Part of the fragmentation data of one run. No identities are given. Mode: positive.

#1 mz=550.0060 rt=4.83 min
115.9586,0.30
127.0897,0.19
130.9997,0.10
161.0037,0.10
176.9720,0.12
205.0441,0.11
234.1879,0.15
285.9378,0.10
322.9365,0.14
334.9606,0.11
358.0814,0.11
386.9458,0.22
386.9719,0.14
433.4431,0.12
433.9417,0.12
435.1561,0.10
446.1988,0.10
457.9977,0.12
463.8332,0.10
490.4991,0.14
499.1113,0.10
510.5162,0.14
512.4213,0.17
525.9967,0.12
526.4863,0.17
526.9911,1.00
527.4886,0.29
528.0057,0.17
530.5211,0.12
531.5007,0.14
537.0114,0.10
538.0045,0.12
538.4987,0.25
539.5005,0.21
541.0082,0.10
547.2465,0.11

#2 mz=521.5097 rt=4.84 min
95.0060,0.08
211.0087,0.09
220.9580,0.10
229.9111,0.08
248.8020,0.09
270.9501,0.12
273.0023,0.08
321.9279,0.09
321.9707,0.11
373.3745,0.10
375.9915,0.09
391.1339,0.08
398.9820,0.08
406.8950,0.09
421.1769,0.10
422.4877,0.09
423.9682,0.08
432.9533,0.11
437.4495,0.10
448.3466,0.08
450.6904,0.08
453.0164,0.16
455.9227,0.17
455.9778,0.10
462.9766,0.11
471.1355,0.18
472.9391,0.08
489.4864,0.16
495.5926,0.09
498.4938,1.00
499.2779,0.09
499.4796,0.08
505.0965,0.11
507.4961,0.40
507.9927,0.36
509.9996,0.19

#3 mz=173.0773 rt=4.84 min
84.9593,0.11
97.0634,0.13
113.9397,0.14
117.0673,0.11
121.0093,0.07
122.0216,0.14
130.0034,0.05
131.9236,0.24
131.9993,0.08
132.9590,0.09
134.0043,0.20
142.9509,0.09
144.0880,0.09
148.9997,0.14
149.9375,0.08
150.0162,0.12
150.8973,0.10
154.9898,0.08
155.9755,0.07
158.9305,0.11
162.0680,0.12
173.0788,1.00

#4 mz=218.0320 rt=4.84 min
98.9723,0.41
116.9824,0.39
123.0798,0.33
129.9249,0.39
139.9990,0.86
155.0988,0.51
157.8871,0.49
159.0039,0.35
159.0857,0.63
174.9884,0.45
176.0711,0.55
176.9835,0.43
193.0381,0.57
194.9729,0.55
195.0137,0.41
195.9423,0.45
200.2000,1.00

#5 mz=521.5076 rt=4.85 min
88.0724,0.08
137.1046,0.08
145.0482,0.08
215.0487,0.11
245.9368,0.08
283.0163,0.12
314.8771,0.08
319.9127,0.09
342.9229,0.12
344.9718,0.09
370.9794,0.12
415.4260,0.09
420.9552,0.09
432.4898,0.19
445.9185,0.09
453.9538,0.08
457.4192,0.14
457.7440,0.09
468.9588,0.10
472.6597,0.09
476.0242,0.10
481.0965,0.08
489.1712,0.09
489.4541,0.08
498.4938,1.00
499.1294,0.09
499.9869,0.09
500.1069,0.08
501.8502,0.09
507.4986,0.52
507.9565,0.08
507.9900,0.13
508.2319,0.09
509.9334,0.11
510.0091,0.18
519.2749,0.11

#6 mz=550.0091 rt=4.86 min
98.9757,0.12
115.9580,0.26
133.1008,0.15
133.9663,0.19
141.0011,0.10
177.0143,0.11
184.9530,0.10
222.9594,0.11
228.2431,0.12
278.2923,0.12
279.9151,0.12
282.9871,0.10
312.9276,0.10
321.9349,0.13
339.9878,0.11
362.9084,0.14
423.9358,0.10
439.8909,0.11
456.9617,0.15
474.9490,0.13
488.3759,0.17
510.4944,0.15
526.5046,0.38
526.9929,1.00
527.4979,0.26
527.9883,0.15
529.5203,0.11
531.4762,0.16
531.5166,0.32
533.0212,0.15
534.9952,0.14
535.8267,0.12
538.0181,0.15
538.5148,0.15
540.0026,0.14
540.5021,0.19

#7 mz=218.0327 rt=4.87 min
89.8623,0.72
98.9407,0.95
127.0695,0.56
131.9742,0.58
138.9922,1.00
139.9975,0.74
145.1026,0.72
157.0166,0.93
158.0079,0.42
158.9996,0.51
173.9808,0.81
177.0018,0.54
177.2177,0.74
185.0880,0.63
193.0074,0.40
194.9807,0.58
195.0045,0.56
195.0206,0.63
200.9778,0.58
215.0201,0.47

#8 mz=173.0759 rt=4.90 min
84.9622,0.19
90.9077,0.08
119.0841,0.07
121.0051,0.10
123.0186,0.19
128.0471,0.22
130.9897,0.09
131.9286,0.53
132.0089,0.10
132.9509,0.14
133.0100,0.16
142.9509,0.15
146.9927,0.11
149.9166,0.11
149.9400,0.15
150.0101,0.44
155.1063,0.09
155.9725,0.07
156.0262,0.13
158.9986,0.19
173.0747,1.00

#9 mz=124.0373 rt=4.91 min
79.0187,0.01
80.0460,0.01
82.0092,0.01
110.0127,0.01
113.0343,0.02
113.9617,0.12
114.9605,0.01
115.9647,0.01
124.0371,1.00

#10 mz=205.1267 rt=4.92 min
97.0982,0.08
103.0160,0.13
127.0919,0.09
135.0750,0.08
136.1073,0.11
142.9497,0.11
150.9495,0.09
158.9962,0.14
163.1124,0.17
164.0377,0.09
175.0723,0.09
178.0702,0.09
178.9710,0.07
181.9825,0.15
183.0266,0.12
183.9558,0.11
184.0879,0.09
187.1119,0.06
188.1198,0.08
191.9345,0.13
193.0757,0.17
194.0472,0.12
205.1276,1.00

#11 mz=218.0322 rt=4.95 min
116.9822,0.25
131.0491,0.20
131.9703,0.14
152.9847,0.23
153.9980,0.23
158.0099,0.18
174.9777,0.16
176.9679,0.34
177.0038,1.00
178.1220,0.33
195.0238,0.27
213.0106,0.41

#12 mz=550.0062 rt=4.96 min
95.0101,0.06
115.9568,0.31
117.9587,0.09
129.0962,0.06
155.9815,0.09
159.0042,0.07
160.0042,0.08
200.9617,0.05
222.9660,0.05
254.9722,0.06
274.9847,0.07
317.9413,0.06
341.9256,0.06
344.9593,0.07
352.9519,0.08
364.7995,0.06
437.8969,0.08
469.9752,0.06
475.2340,0.06
478.9318,0.10
483.1007,0.07
498.4939,0.08
508.9830,0.06
509.4837,0.06
513.2382,0.06
519.1489,0.10
519.4890,0.06
526.4945,0.21
526.9943,1.00
528.0049,0.08
531.5112,0.10
532.0001,0.06
538.9713,0.06
539.4940,0.08
540.9062,0.08
547.3486,0.08

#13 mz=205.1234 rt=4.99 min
116.9820,0.11
131.9610,0.15
131.9718,0.17
140.9647,0.08
147.0785,0.12
158.0074,0.13
158.9783,0.12
162.0058,0.15
162.9684,0.10
163.1033,0.07
163.9696,0.12
176.0201,0.10
180.9731,0.12
182.0590,0.16
183.0217,0.13
187.1247,0.21
194.9957,0.15
205.1244,1.00

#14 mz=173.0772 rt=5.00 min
121.0067,0.09
130.9626,0.09
131.9318,0.21
132.0037,0.17
132.9514,0.09
140.0529,0.17
148.9976,0.06
149.9359,0.24
150.0129,0.07
151.0389,0.13
153.9571,0.11
155.9781,0.06
157.9815,0.10
160.9279,0.05
161.0625,0.11
173.0762,1.00

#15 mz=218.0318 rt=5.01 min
114.9495,0.36
116.9839,0.35
118.9477,0.76
131.0838,0.56
135.0063,0.36
139.9991,0.45
140.9988,0.29
155.9737,0.36
156.9809,0.56
159.0793,0.36
165.1230,0.67
170.9937,0.69
173.0145,0.38
174.9868,0.27
176.0219,1.00
176.9673,0.31
183.0334,0.56
185.0668,0.55
191.0999,0.42
195.0004,0.60
197.0169,0.40

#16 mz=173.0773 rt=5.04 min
100.9381,0.06
103.0720,0.09
121.0080,0.18
127.0745,0.07
131.9278,0.10
132.0067,0.09
132.9002,0.05
138.9981,0.06
147.9816,0.07
149.0149,0.06
149.9362,0.15
150.0124,0.19
150.9659,0.09
155.9760,0.07
167.0098,0.07
173.0798,1.00

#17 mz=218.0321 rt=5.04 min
82.9436,0.47
98.9755,1.00
103.0110,0.53
115.0519,0.57
116.9814,0.51
128.9828,0.64
130.0453,0.60
132.9703,0.60
134.9581,0.51
153.9728,0.53
158.0091,0.28
159.0051,0.43
161.0629,0.34
162.9666,0.43
165.1273,0.38
173.9898,0.32
175.9802,0.45
176.9521,0.62
177.0081,0.83
187.0812,0.68
193.9686,0.38
194.9816,0.62
200.0506,0.60
201.0864,0.49
215.7893,0.64

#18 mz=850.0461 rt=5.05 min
144.0235,0.03
162.9596,0.03
189.9394,0.03
212.1037,0.04
319.9437,0.05
326.9750,0.03
343.2571,0.05
364.9305,0.04
370.9695,0.03
376.9988,0.05
384.1906,0.03
400.9225,0.04
468.8129,0.03
469.9119,0.03
476.8387,0.05
492.8179,0.03
503.2928,0.03
513.9667,0.03
523.9358,0.03
530.3965,0.04
543.9576,0.03
616.6625,0.04
621.2601,0.04
675.9843,0.08
680.4479,0.03
695.9886,0.11
725.2595,0.03
739.1083,0.04
755.6948,0.04
791.0025,0.03
792.0176,0.03
807.9963,1.00
809.0025,0.28
810.0030,0.05
813.2040,0.04
850.0461,0.38

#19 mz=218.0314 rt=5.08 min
97.9882,0.59
98.9731,0.67
132.9566,0.37
156.0025,0.72
158.0112,1.00
159.0065,0.72
159.9782,0.43
161.0210,0.70
161.1144,0.50
165.0090,0.61
174.1013,0.46
174.9850,0.65
183.0970,0.46
184.9364,0.50
185.0941,0.63
189.0508,0.33
190.9947,0.48
192.9078,0.50
193.9250,0.61
195.0041,0.46
200.9759,0.28

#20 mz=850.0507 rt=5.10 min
171.0779,0.03
245.9326,0.06
247.9321,0.05
249.1487,0.03
277.0842,0.04
319.9283,0.07
343.9116,0.05
388.1888,0.03
411.9403,0.03
452.9284,0.04
460.9693,0.04
461.9326,0.05
471.9521,0.04
472.8446,0.04
486.4896,0.04
523.9562,0.03
534.6802,0.03
537.0793,0.04
541.9615,0.04
563.9709,0.05
568.8931,0.04
638.9642,0.05
656.9470,0.04
675.9828,0.07
676.9000,0.04
693.8483,0.04
718.7564,0.04
738.8859,0.03
754.2278,0.04
782.2520,0.03
807.0436,0.03
807.9269,0.05
807.9968,1.00
808.9988,0.09
810.0127,0.10
850.0583,0.40

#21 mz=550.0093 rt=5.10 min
100.9368,0.09
175.0039,0.09
202.9472,0.09
206.9634,0.10
211.0667,0.12
215.0559,0.11
227.0026,0.14
229.9218,0.09
239.0352,0.11
297.9355,0.13
308.8940,0.11
317.9345,0.11
321.9326,0.16
332.8350,0.13
339.9424,0.10
405.8959,0.09
442.4846,0.10
443.4603,0.09
451.4989,0.10
455.1191,0.14
480.0898,0.10
482.4305,0.12
487.9603,0.12
491.0188,0.09
505.0401,0.11
524.0559,0.14
525.9900,0.09
526.5106,0.41
526.9499,0.11
526.9965,1.00
527.4973,0.33
527.9932,0.38
528.9449,0.11
531.5261,0.18
538.4977,0.25
540.4938,0.23

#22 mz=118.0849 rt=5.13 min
98.9742,0.10
113.9642,0.06
115.0560,0.05
118.0846,1.00

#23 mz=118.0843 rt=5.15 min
87.0140,0.04
98.9738,0.06
100.0763,0.05
107.0157,0.12
115.0498,0.05
118.0848,1.00

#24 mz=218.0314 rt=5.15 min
80.9421,0.49
95.0150,0.59
97.9868,0.38
98.9723,0.35
136.9305,0.30
148.9604,0.32
153.0054,0.38
156.9770,0.35
158.9991,0.44
159.0384,0.33
175.9400,0.35
175.9872,0.52
177.0133,1.00
181.0342,0.49
194.0364,0.35
194.9836,0.48
195.9545,0.48
196.0534,0.51
201.0353,0.52
213.0024,0.38

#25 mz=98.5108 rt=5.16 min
77.9973,0.34
87.0040,1.00
96.0079,0.47

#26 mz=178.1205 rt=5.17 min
91.0533,0.19
98.9746,0.10
119.0466,0.17
145.0493,0.10
149.0166,0.12
152.9835,0.10
166.0583,0.15
178.1217,1.00

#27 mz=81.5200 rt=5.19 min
76.5141,0.17
78.0077,0.08
78.9996,0.14
79.0168,1.00
79.5174,0.22

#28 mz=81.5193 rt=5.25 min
79.0173,1.00

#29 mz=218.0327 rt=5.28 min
152.9615,0.47
158.9811,0.47
158.9977,0.61
164.0611,0.89
174.0472,1.00
177.0214,0.78
180.0411,0.78
194.9869,0.53
196.0529,0.72
199.9942,0.64
200.9488,0.53

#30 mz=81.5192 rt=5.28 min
76.5146,0.56
78.9194,0.12
79.0181,1.00

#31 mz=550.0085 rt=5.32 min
99.9855,0.16
115.9614,0.16
117.9581,0.16
159.0055,0.14
209.9970,0.14
212.9134,0.14
246.9107,0.11
312.9617,0.12
319.9308,0.21
320.9726,0.13
328.7897,0.15
356.9422,0.11
378.7706,0.11
382.4456,0.11
386.7469,0.13
386.9932,0.14
399.9559,0.13
436.8803,0.14
443.1567,0.14
448.4477,0.11
455.9299,0.17
466.9006,0.13
470.0450,0.13
475.1724,0.13
509.2628,0.11
510.5115,0.16
526.5024,0.24
526.9017,0.11
526.9954,1.00
527.5018,0.19
527.9961,0.35
531.1362,0.13
531.5046,0.24
532.0017,0.23
537.4883,0.14
540.4985,0.19

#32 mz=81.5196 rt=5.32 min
76.5149,0.35
77.0192,0.12
79.0172,1.00
79.2024,0.21
79.3755,0.04

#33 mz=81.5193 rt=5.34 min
76.5124,0.12
79.0169,1.00

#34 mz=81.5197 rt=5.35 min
76.5137,0.36
78.8601,0.04
79.0170,1.00

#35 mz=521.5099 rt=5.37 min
181.1623,0.06
185.0298,0.08
225.9739,0.06
227.0239,0.07
238.9468,0.06
276.0934,0.06
290.2159,0.06
309.0945,0.07
319.0768,0.05
342.1032,0.07
358.0756,0.06
382.9361,0.06
384.9834,0.06
388.9409,0.06
408.9600,0.07
411.9417,0.08
423.0406,0.10
437.0558,0.06
443.9863,0.06
462.9957,0.06
469.0099,0.08
485.9272,0.06
486.4815,0.08
489.4438,0.06
489.4960,0.14
498.4931,1.00
498.7173,0.08
498.9887,0.18
499.4828,0.07
500.9626,0.06
507.4038,0.06
507.4978,0.61
507.9978,0.13
508.5739,0.06
509.9926,0.08
517.0023,0.07

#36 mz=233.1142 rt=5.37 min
120.0777,0.09
130.9998,0.12
150.9307,0.06
158.9324,0.11
168.9469,0.11
173.0651,0.13
191.0931,0.06
194.0387,0.20
209.0678,0.10
211.9422,0.06
233.1145,1.00

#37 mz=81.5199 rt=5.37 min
76.5123,0.30
79.0159,1.00

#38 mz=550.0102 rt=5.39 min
115.9557,0.35
135.0029,0.13
141.0012,0.15
198.0934,0.13
201.0206,0.12
202.9546,0.22
237.9479,0.20
247.9325,0.18
248.1749,0.15
250.9064,0.13
266.9912,0.12
292.9236,0.14
315.0501,0.14
316.8579,0.17
338.9173,0.12
340.4102,0.18
352.9706,0.17
379.1585,0.14
379.8280,0.12
402.0490,0.12
402.1976,0.14
435.2102,0.13
451.4857,0.15
453.9526,0.17
470.9899,0.18
481.9770,0.14
495.9715,0.14
498.9016,0.17
510.4901,0.13
511.0147,0.22
526.9959,1.00
527.4949,0.32
527.9929,0.15
529.4978,0.16
531.5097,0.48
540.5050,0.14

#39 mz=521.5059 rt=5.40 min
140.9896,0.07
186.0289,0.07
207.9486,0.06
231.8560,0.09
234.9734,0.09
235.0128,0.07
240.9844,0.09
256.9760,0.06
276.9341,0.06
299.0358,0.07
383.9290,0.08
386.9834,0.08
399.9450,0.07
404.4894,0.07
416.9875,0.06
431.1667,0.07
442.1235,0.07
442.4865,0.08
447.1483,0.06
453.9318,0.06
453.9583,0.07
455.0312,0.07
465.9583,0.07
469.0237,0.10
483.0026,0.06
493.1128,0.08
494.9285,0.06
498.0168,0.08
498.4935,1.00
498.8904,0.07
499.0000,0.13
507.4971,0.73
507.9932,0.09
510.0001,0.24
516.4988,0.08
518.9297,0.08

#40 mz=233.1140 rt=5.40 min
127.9561,0.13
142.0135,0.14
146.0199,0.09
149.0075,0.08
150.9321,0.21
151.9286,0.11
152.1053,0.10
154.9710,0.07
182.0627,0.14
193.0836,0.12
210.9621,0.09
216.1283,0.13
223.0142,0.11
226.9623,0.05
233.1172,1.00

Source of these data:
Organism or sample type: Mus musculus
Mass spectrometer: maXis
Health: autism spectrum disorder model
Title: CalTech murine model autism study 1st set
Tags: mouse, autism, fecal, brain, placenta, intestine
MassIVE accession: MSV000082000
